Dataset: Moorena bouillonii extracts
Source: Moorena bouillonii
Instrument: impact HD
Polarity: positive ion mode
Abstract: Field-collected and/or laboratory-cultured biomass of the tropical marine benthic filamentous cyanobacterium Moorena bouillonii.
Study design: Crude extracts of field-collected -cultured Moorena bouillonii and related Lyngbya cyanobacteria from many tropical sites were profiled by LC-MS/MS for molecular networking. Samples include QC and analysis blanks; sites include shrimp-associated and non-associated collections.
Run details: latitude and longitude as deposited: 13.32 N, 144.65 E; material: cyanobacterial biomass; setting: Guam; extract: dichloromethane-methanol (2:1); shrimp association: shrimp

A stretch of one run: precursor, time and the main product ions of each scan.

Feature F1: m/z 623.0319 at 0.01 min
mass;Relative
623.032;10000
540.004;8984
477.986;3239
558.015;3017
475.990;1973
393.964;1813
455.984;1748
415.967;1238
413.971;1179
541.007;973
331.944;920
351.951;804
289.931;623
457.979;574
290.917;412
353.948;384
478.983;384
125.966;376
395.960;366

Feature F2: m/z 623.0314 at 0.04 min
mass;Relative
623.031;10000
540.004;9231
477.986;3694
558.015;3286
393.964;2207
475.990;2093
455.983;1850
413.971;1465
415.967;1312
331.944;1241
351.952;967
541.005;884
289.931;778
457.981;600
353.947;461
478.984;444
291.927;436
373.956;433
395.960;412
287.936;376
290.917;363
269.924;361

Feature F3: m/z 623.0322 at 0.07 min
mass;Relative
623.032;10000
540.004;9089
477.986;3549
558.015;3023
393.965;1964
475.990;1931
455.983;1722
413.971;1304
415.968;1163
331.945;1107
541.008;1057
351.952;809
289.932;607
457.980;542
373.958;422
353.948;397
287.935;395
559.017;389
478.985;384
291.928;375
269.925;358

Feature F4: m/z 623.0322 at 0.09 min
mass;Relative
623.032;10000
540.004;8702
477.986;3353
558.016;2798
393.964;2095
475.990;1994
455.984;1815
415.966;1273
413.972;1170
331.945;1078
541.008;1031
351.953;696
289.931;531
457.979;524
290.916;453
125.965;397
373.957;384
269.924;372
395.960;369
478.985;367
353.947;352
333.940;349

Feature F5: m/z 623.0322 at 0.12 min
mass;Relative
623.032;10000
540.005;8903
477.986;3414
558.016;3006
393.965;2038
475.990;2037
455.983;1766
413.971;1404
415.967;1221
331.945;1186
541.007;940
351.951;783
289.931;671
457.978;508
373.958;442
269.924;440
353.946;413
478.981;408
287.937;404
395.960;399
291.928;357
352.936;353

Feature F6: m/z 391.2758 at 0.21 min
mass;Relative
361.103;10000
206.027;6943
362.105;2225
149.000;1576
168.047;1477
136.037;1267
222.002;1146
137.021;981
146.951;964
207.032;733
121.038;667
112.022;634
184.046;534
199.042;408
277.079;402
104.079;391
190.035;386
278.080;380
150.004;375

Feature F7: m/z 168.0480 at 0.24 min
mass;Relative
168.048;10000
120.054;432
107.021;413
103.027;354
86.067;277
108.966;263
152.043;213
59.036;197
98.066;188
80.017;183
121.970;183
123.068;180

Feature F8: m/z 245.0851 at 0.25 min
mass;Relative
127.025;10000
142.062;2637
109.996;2598
197.147;1967
108.053;1238
105.042;1230
113.006;909
181.078;906
104.078;905
156.081;654
243.156;616
109.011;552
245.085;487
112.024;452
128.026;443
143.065;399
184.045;388
156.027;373
102.099;359
156.117;331
84.012;329
230.160;324
99.015;282
202.088;257
198.133;213
70.031;202
186.092;179
184.113;172
86.066;169
94.995;166
114.064;164
125.046;163
138.027;155
122.070;147
117.029;145
136.036;145

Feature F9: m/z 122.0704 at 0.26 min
mass;Relative
105.041;10000
103.026;7490
79.022;4465
77.006;3306
106.045;1556
105.016;1316
104.029;1190
95.019;948
78.010;406
80.026;352
81.002;234
106.020;130
96.023;124
102.018;120

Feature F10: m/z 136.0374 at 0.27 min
mass;Relative
119.009;10000
136.037;4717
110.007;2235
91.994;2000
91.024;973
94.009;962
103.025;630
82.008;549
104.938;546
102.923;516
120.013;503
109.023;497
77.005;457
119.991;408
121.038;376
121.061;365
107.020;357
119.967;278
90.886;262
66.996;259
79.023;189

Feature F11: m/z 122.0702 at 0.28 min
mass;Relative
105.041;10000
103.026;6899
79.022;4363
77.006;3215
105.017;1289
106.045;1249
95.019;1132
104.029;1029
81.001;348
78.010;334
102.018;292
80.027;227
106.021;152
96.023;138

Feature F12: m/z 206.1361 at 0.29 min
mass;Relative
107.021;10000
105.041;2634
146.037;2629
128.024;1081
79.022;1062
108.025;457
77.006;395
103.026;385
162.033;317
91.024;296
206.135;289
83.053;288
95.021;280
100.084;237
166.100;233
106.044;232
96.016;214
105.017;211
118.038;202
139.064;156
172.077;150
124.037;146
129.028;131
147.041;123
120.056;119
137.047;112
93.040;112
80.026;109
135.061;102

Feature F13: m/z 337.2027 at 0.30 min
mass;Relative
105.042;10000
257.115;3669
285.111;2147
122.070;1661
164.049;1193
229.118;1090
243.099;1027
258.119;960
106.045;720
214.103;476
335.173;470
136.050;420
121.039;395
120.057;381
134.071;369
286.113;367
303.122;366
215.064;339
228.074;331
233.121;325
215.101;321
122.035;311
212.091;303
103.026;293
303.209;282
242.092;274
143.061;266
335.231;256
163.042;254
229.079;254
161.073;246
262.170;230
91.022;227
240.087;222
164.086;211
79.021;204

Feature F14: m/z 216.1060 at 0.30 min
mass;Relative
118.039;10000
145.053;8265
105.042;4550
130.040;3872
109.074;1367
146.056;1275
119.041;1102
135.056;994
107.057;948
91.023;880
103.026;735
137.072;649
114.065;643
121.002;642
153.068;564
131.045;544
125.070;510
128.081;507
97.035;484
117.033;452
172.090;423
170.133;385
79.023;383
113.034;356
155.084;351
95.020;322
158.063;318
144.057;316
140.046;300
147.032;285
129.044;271
122.045;263
121.038;236
105.016;216
157.051;213
120.030;207

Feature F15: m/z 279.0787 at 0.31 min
mass;Relative
124.061;10000
108.017;6348
277.004;5640
204.026;4558
155.989;4373
261.979;3979
92.019;2798
186.014;2539
213.097;1893
105.042;1251
122.045;1042
279.078;974
195.073;761
125.064;714
262.983;581
95.030;497
196.080;490
160.090;485
145.065;400
110.032;396
93.025;384
109.019;364
123.053;338
125.046;332
206.024;266
205.029;264
106.044;254
65.004;249
156.993;220
181.057;198
157.986;191
214.099;187
119.059;186
107.031;182
91.024;179
80.017;176

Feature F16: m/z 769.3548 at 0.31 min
mass;Relative
376.154;10000
319.130;6191
222.071;2456
377.157;2257
475.226;1858
447.231;1678
320.133;1107
291.133;1088
194.074;680
476.229;499
226.139;491
448.235;429
223.074;330
72.047;294
378.160;275
429.219;198
254.137;166
155.059;162
292.138;154
321.135;118
449.237;112
348.159;111

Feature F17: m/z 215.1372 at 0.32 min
mass;Relative
118.038;10000
215.137;8975
145.052;8540
130.040;4277
105.041;1429
146.056;818
119.042;681
121.002;645
91.024;642
131.044;371
158.063;285
107.058;201
103.025;200
141.047;189
144.056;185
95.019;179
117.032;168
79.023;168
179.086;161
157.053;159
172.094;145
143.039;124
133.075;105

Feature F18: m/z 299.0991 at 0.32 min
mass;Relative
105.041;10000
185.182;2469
106.046;1153
184.112;1109
70.031;948
182.097;768
79.021;762
135.056;757
150.069;681
133.077;611
161.076;563
116.043;549
178.104;533
103.026;498
131.062;492
107.058;478
122.033;454
95.055;425
136.037;420
119.060;411
282.232;406
141.046;392
151.053;392
147.056;387
115.011;365
174.071;357
187.091;354
81.037;346
143.061;343
117.044;338
137.075;328
299.103;328
121.039;327
297.156;325
109.037;320
197.110;317

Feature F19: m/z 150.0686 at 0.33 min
mass;Relative
105.042;10000
103.026;4575
79.022;2615
77.006;883
106.045;804
95.020;522
104.029;520
105.017;442
80.025;192
91.024;150

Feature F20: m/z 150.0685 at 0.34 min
mass;Relative
105.041;10000
103.025;4214
79.022;2793
77.006;1439
106.045;1061
95.019;740
105.016;538
104.031;445
80.027;327
91.023;278

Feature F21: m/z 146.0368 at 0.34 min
mass;Relative
91.024;10000
118.038;7021
117.031;6680
92.027;905
119.043;696
90.015;528
89.008;260
65.004;245
116.022;156
115.029;148
146.038;135
128.027;129
105.042;112
103.026;106

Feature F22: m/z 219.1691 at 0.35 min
mass;Relative
105.041;10000
219.169;4539
103.026;1086
79.022;859
149.084;667
106.045;599
203.125;215
119.060;154
115.096;145
95.019;142
131.059;134
91.023;126
133.075;126
77.005;116

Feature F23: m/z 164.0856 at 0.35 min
mass;Relative
105.042;10000
103.026;2235
106.046;1403
79.022;1052
77.006;659
95.019;542
144.021;445
91.024;378
105.015;294
104.029;287
133.042;283
116.023;195
134.033;179
78.011;176
121.040;172
118.047;155

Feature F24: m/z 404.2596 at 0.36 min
mass;Relative
136.037;10000
137.022;1444
404.260;1406
105.041;1367
134.072;642
220.153;211
119.009;170
138.024;162
206.136;147
386.247;147
192.120;139
106.045;138
251.187;136
121.038;129
107.057;102

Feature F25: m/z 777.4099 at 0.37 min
mass;Relative
150.068;10000
391.215;8872
568.300;7124
363.220;6353
359.188;5977
178.103;4548
164.085;3765
387.184;3145
292.143;2905
210.095;2325
569.305;2277
540.303;2014
392.219;1771
450.205;1407
151.071;1362
364.221;1262
498.188;1082
360.192;1054
446.220;1005
777.405;944
343.082;883
541.307;857
447.230;831
373.207;705
179.106;677
353.219;677
405.230;659
420.195;659
165.088;628
388.190;614
484.200;590
625.291;563
451.218;555
371.083;547
347.172;535
421.213;535

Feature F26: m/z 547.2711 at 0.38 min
mass;Relative
473.195;10000
333.070;3469
545.307;2778
105.041;2651
547.274;2029
474.201;1971
136.038;1511
401.171;1289
365.200;1200
164.089;970
122.069;906
137.022;903
95.055;867
323.151;850
544.327;800
333.155;747
165.069;683
531.271;645
231.099;637
367.197;623
149.072;612
529.258;609
134.072;587
130.096;580
251.113;573
335.173;570
334.075;549
249.129;527
195.080;524
135.055;517
417.168;506
219.164;485
111.017;482
398.232;482
207.122;478
475.200;471

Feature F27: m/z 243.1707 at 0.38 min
mass;Relative
105.042;10000
243.170;4121
103.025;1191
158.074;1058
173.086;923
79.022;688
91.023;643
106.045;638
77.006;594
124.086;567
121.002;510
95.055;462
129.044;457
139.101;421
143.062;386
181.044;322
121.074;320
175.104;313
107.056;306
159.060;297
172.090;295
119.024;288
83.055;284
97.049;284
163.127;270
131.059;256
180.154;254
115.027;247
97.071;245
109.071;245
130.039;229
170.054;224
122.005;219
167.048;213
119.058;208
211.059;206

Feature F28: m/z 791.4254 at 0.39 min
mass;Relative
405.233;10000
373.205;7036
582.316;6357
150.068;6011
377.237;5669
164.086;4678
387.185;3257
306.159;3127
406.236;2695
210.096;2654
583.319;2539
374.208;1735
378.239;1383
178.102;753
388.188;740
151.072;690
554.321;679
359.189;649
165.089;534
584.324;526
307.163;476
407.238;366
791.424;327
211.099;302
375.212;255
165.034;220
209.148;195
260.115;191
555.324;174
379.245;162
360.191;132
72.046;118
460.238;113
179.051;113
389.191;113
179.105;110

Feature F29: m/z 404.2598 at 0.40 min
mass;Relative
136.037;10000
137.022;4692
404.259;1371
105.042;1169
387.233;382
138.024;258
306.194;238
386.246;234
134.072;201
119.009;138
251.186;136
125.071;129
109.074;126
288.184;125
135.091;120
107.058;109
220.152;108
130.098;104
133.077;103
121.074;101

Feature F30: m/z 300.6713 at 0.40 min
mass;Relative
164.086;10000
128.082;5884
156.080;2196
100.083;1384
149.061;1158
165.089;1035
155.042;958
129.085;517
105.042;445
161.038;348
282.151;345
132.056;342
135.056;338
85.974;300
70.031;291
194.118;278
133.064;250
121.039;222
157.082;198
86.065;190
159.127;190
123.054;177
283.187;173
150.065;163
288.147;162
101.087;124
117.031;121
224.148;121
72.010;120
134.036;114
138.013;114
156.044;102

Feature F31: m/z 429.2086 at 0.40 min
mass;Relative
70.031;10000
270.111;7080
298.107;3542
173.050;3030
146.037;2925
105.042;1727
229.140;1531
271.115;1495
351.205;1059
299.110;709
427.233;705
174.035;587
327.177;487
136.038;442
309.165;427
71.035;390
201.047;377
103.026;360
109.037;354
135.057;352
147.039;346
391.204;309
155.038;303
161.075;303
130.040;295
137.035;291
132.077;287
149.073;284
128.022;281
119.058;277
243.101;275
81.039;273
230.140;269
171.094;267
215.093;260
95.056;252

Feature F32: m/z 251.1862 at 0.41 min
mass;Relative
222.075;10000
105.042;2230
223.079;1949
95.056;1323
81.037;984
109.074;851
107.056;811
93.041;620
121.076;591
135.093;545
91.025;504
145.078;492
131.059;488
79.022;457
117.044;433
119.058;423
163.088;415
204.065;384
105.006;358
144.024;337
103.026;335
146.040;319
207.132;299
129.044;295
137.037;295
95.021;282
165.050;272
133.076;266
179.067;250
193.078;242
137.068;240
159.095;232
224.081;232
149.073;230
151.053;220
118.039;211

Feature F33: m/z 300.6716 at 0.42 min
mass;Relative
164.086;10000
128.082;6406
156.080;2377
100.083;1666
165.089;1232
149.060;1152
155.042;1000
129.085;553
132.056;411
135.055;389
105.042;382
161.038;364
85.975;358
121.039;326
133.064;313
123.054;306
282.151;282
70.031;260
288.150;230
159.128;229
194.117;220
157.083;168
134.034;167
138.014;164
117.033;128
72.011;124
224.149;121
150.064;115
283.189;109
108.031;102

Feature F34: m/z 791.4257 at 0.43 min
mass;Relative
178.102;10000
405.232;7085
373.204;5122
150.068;4492
377.237;4429
582.316;4214
164.086;3445
306.159;2727
473.224;2522
387.184;2136
210.095;1987
406.236;1937
583.320;1583
179.106;1473
374.207;1384
791.423;1157
378.240;939
474.227;776
451.190;765
363.181;651
388.188;593
151.071;536
554.318;506
307.164;403
319.190;392
340.143;369
404.199;364
455.211;356
165.088;341
407.237;332
391.216;323
390.229;305
236.075;302
260.117;269
584.322;268
291.197;262

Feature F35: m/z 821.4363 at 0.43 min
mass;Relative
178.103;10000
435.244;9478
150.068;8145
179.051;7075
407.248;7012
821.435;6333
346.193;4844
551.273;4333
419.249;3794
552.279;3506
391.253;3501
240.108;3093
436.248;2615
387.185;2469
389.200;2158
408.250;1949
373.204;1589
523.277;1414
161.038;1388
347.197;1228
210.096;1221
204.120;1157
179.105;1111
137.035;1105
517.251;1072
121.039;1069
392.256;999
420.252;977
374.190;964
553.285;917
151.072;856
275.118;809
164.085;804
276.123;781
133.040;729
163.054;703

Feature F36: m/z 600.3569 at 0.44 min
mass;Relative
128.082;10000
156.080;9697
150.069;3918
283.190;2145
164.086;1989
446.296;1580
186.130;1057
391.215;974
129.085;893
157.083;870
447.298;501
100.083;395
151.072;375
284.194;367
319.192;362
182.169;331
224.147;327
255.194;313
165.090;280
301.181;263
214.127;237
392.219;173
210.095;137
519.327;103
303.196;102

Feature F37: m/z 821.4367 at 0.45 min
mass;Relative
178.102;10000
150.069;9341
435.244;8828
407.248;7607
179.050;7485
821.437;6084
346.193;4973
551.273;4268
240.108;3625
391.252;3171
552.278;2949
419.248;2654
436.249;2216
389.201;2159
387.186;1827
408.251;1771
373.205;1698
523.278;1639
161.038;1603
164.085;1547
210.095;1433
179.106;1375
517.249;1356
374.193;1300
151.072;1283
347.196;1249
204.121;1237
420.251;1108
121.038;1055
137.035;1014
276.126;955
392.256;928
180.054;885
275.119;872
336.171;827
553.284;757

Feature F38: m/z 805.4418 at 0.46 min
mass;Relative
178.103;10000
419.248;7300
373.205;6128
391.253;4304
596.333;4287
150.069;2913
164.086;2493
387.186;2010
420.251;1963
405.232;1636
374.209;1486
568.300;1472
210.096;1444
805.442;1375
597.335;1359
238.129;1339
391.216;1300
473.225;1257
179.107;1243
392.257;1086
359.190;886
746.364;797
377.235;786
222.097;732
320.177;695
161.037;682
401.202;618
455.214;610
569.304;529
363.219;511
306.158;476
388.187;452
747.370;448
121.039;411
406.234;400
540.306;378

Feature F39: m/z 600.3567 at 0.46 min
mass;Relative
128.082;10000
156.080;9331
150.068;2759
164.086;1997
283.190;1611
446.296;1389
186.130;852
129.085;814
307.176;531
391.212;502
157.081;482
100.083;464
105.042;434
182.171;429
319.191;403
598.284;379
597.336;354
598.341;326
447.302;321
224.151;319
151.071;313
331.175;312
517.310;306
255.193;297
165.091;275
134.071;271
337.157;258
597.250;258
229.079;257
597.299;238
364.175;236
519.322;231
99.014;222
136.039;218
313.163;214
252.157;198

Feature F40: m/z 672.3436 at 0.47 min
mass;Relative
347.188;10000
100.083;5957
474.292;5239
192.083;3276
348.191;2271
220.081;1733
475.296;1646
156.080;1298
176.087;1237
233.113;1044
128.082;991
146.094;878
319.191;870
282.151;839
242.161;834
301.180;772
224.149;720
155.042;710
135.056;591
164.086;511
378.215;509
101.086;459
303.196;430
193.087;414
121.039;378
349.193;340
174.071;267
446.297;258
202.069;251
476.298;246
221.084;245
391.179;210
234.116;209
518.284;207
236.076;198
196.152;191
